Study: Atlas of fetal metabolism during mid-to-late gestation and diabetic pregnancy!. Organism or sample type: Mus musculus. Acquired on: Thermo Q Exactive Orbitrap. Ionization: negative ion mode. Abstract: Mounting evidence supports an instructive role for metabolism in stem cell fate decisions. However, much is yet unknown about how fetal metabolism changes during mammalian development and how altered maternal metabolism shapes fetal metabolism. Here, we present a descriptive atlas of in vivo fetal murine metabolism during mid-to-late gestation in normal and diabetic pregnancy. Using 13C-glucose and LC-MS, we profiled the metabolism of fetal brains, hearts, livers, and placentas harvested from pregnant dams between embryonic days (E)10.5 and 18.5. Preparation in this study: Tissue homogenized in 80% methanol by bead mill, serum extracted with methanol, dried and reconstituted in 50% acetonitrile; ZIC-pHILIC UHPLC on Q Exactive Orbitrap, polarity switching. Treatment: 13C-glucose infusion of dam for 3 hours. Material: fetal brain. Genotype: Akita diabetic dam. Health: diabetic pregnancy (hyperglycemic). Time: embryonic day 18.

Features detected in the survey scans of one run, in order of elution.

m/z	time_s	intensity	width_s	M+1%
173.0079	742	6.2e4	22	-
150.5209	742	5.6e4	16	-
73.6803	742	4.7e4	16	-
852.2183	742	4.1e4	16	-
362.0178	742	3.6e4	16	-
129.0277	742	3.5e4	19	-
71.2369	742	3.4e4	13	-
346.0578	742	3.3e4	22	-
687.0722	742	3.1e4	13	-
86.0228	742	3.0e4	16	-
783.0695	742	3.0e4	16	-
360.0422	742	2.9e4	19	-
478.0046	742	2.4e4	19	-
75.5129	742	2.3e4	16	-
213.0632	742	2.3e4	13	-
107.5207	742	2.3e4	13	-
172.0240	742	1.8e4	23	-
241.2167	742	1.7e4	196	-
230.9855	742	1.7e4	231	-
237.0909	742	1.7e4	307	-
80.2664	742	1.7e4	13	-
504.0016	742	1.6e4	16	-
441.9831	742	1.6e4	16	-
156.1018	742	1.6e4	388	-
799.0376	742	1.5e4	13	-
281.2674	742	1.4e4	128	-
320.2185	745	1.7e5	26	-
342.0315	745	1.6e5	26	21
358.0084	745	1.2e5	26	20
423.0385	745	7.1e4	22	-
362.0302	745	4.5e4	26	-
320.0306	745	4.2e4	19	-
535.9946	745	4.1e4	26	-
501.0161	745	3.6e4	22	-
302.1944	745	3.3e4	16	-
284.2671	745	3.2e4	73	-
89.0414	745	2.2e4	431	-
579.9889	745	2.1e4	16	-
874.1990	745	2.1e4	16	-
86.0232	745	2.0e4	46	-
126.0547	745	1.4e4	80	-
815.2427	748	1.2e5	17	30
182.9548	748	7.8e4	223	-
837.2237	748	6.3e4	17	-
182.9385	748	5.3e4	13	-
379.9895	748	3.0e4	26	-
184.9357	748	1.7e4	40	-
131.0701	748	1.4e4	345	-
158.0810	748	1.4e4	382	-
364.0132	751	7.2e4	26	26
592.1497	751	5.0e4	17	-
320.1300	751	3.5e4	26	-
614.1319	751	3.0e4	13	-
385.9946	751	1.7e4	26	-
129.0374	751	1.3e4	278	-
516.1563	754	1.6e5	20	20
668.2846	754	7.6e4	17	-
538.1385	754	6.9e4	20	-
690.2673	754	5.6e4	17	-
173.1646	754	3.7e4	30	-
173.0440	754	3.5e4	30	-
532.1177	754	3.3e4	13	-
173.1265	754	2.8e4	17	-
712.2485	754	2.7e4	14	-
170.9958	758	1.0e5	224	-
173.1110	758	3.5e4	24	-
173.1095	758	2.7e4	24	-
273.8828	758	2.3e4	58	-
341.1910	758	2.1e4	20	-
385.1610	758	1.8e4	20	-
307.0796	758	1.5e4	55	-
173.1133	758	1.5e4	13	-
173.1341	758	1.4e4	17	-
369.1971	761	2.0e5	20	14
347.2154	761	1.7e5	20	16
195.9049	761	1.2e5	73	-
272.8829	761	1.0e5	83	-
183.0278	761	8.9e4	24	-
271.0810	761	8.2e4	30	-
384.1917	761	7.3e4	27	16
174.1008	761	7.0e4	27	-
178.0587	761	6.9e4	27	-
391.1793	761	5.4e4	24	-
521.3265	761	5.4e4	13	-
319.0628	761	4.7e4	20	-
211.0593	761	4.3e4	27	-
192.9105	761	4.2e4	65	-
362.1474	761	3.6e4	30	-
336.8978	761	3.5e4	112	-
156.0766	761	3.3e4	30	-
196.9022	761	3.1e4	58	-
445.1923	761	3.1e4	17	-
185.0263	761	3.0e4	116	-
369.1849	761	2.8e4	20	-
411.0890	761	2.8e4	108	-
251.0937	761	2.4e4	27	-
290.8934	761	2.3e4	58	-
407.0480	761	2.0e4	27	-
391.1668	761	2.0e4	20	-
543.3101	761	1.9e4	13	-
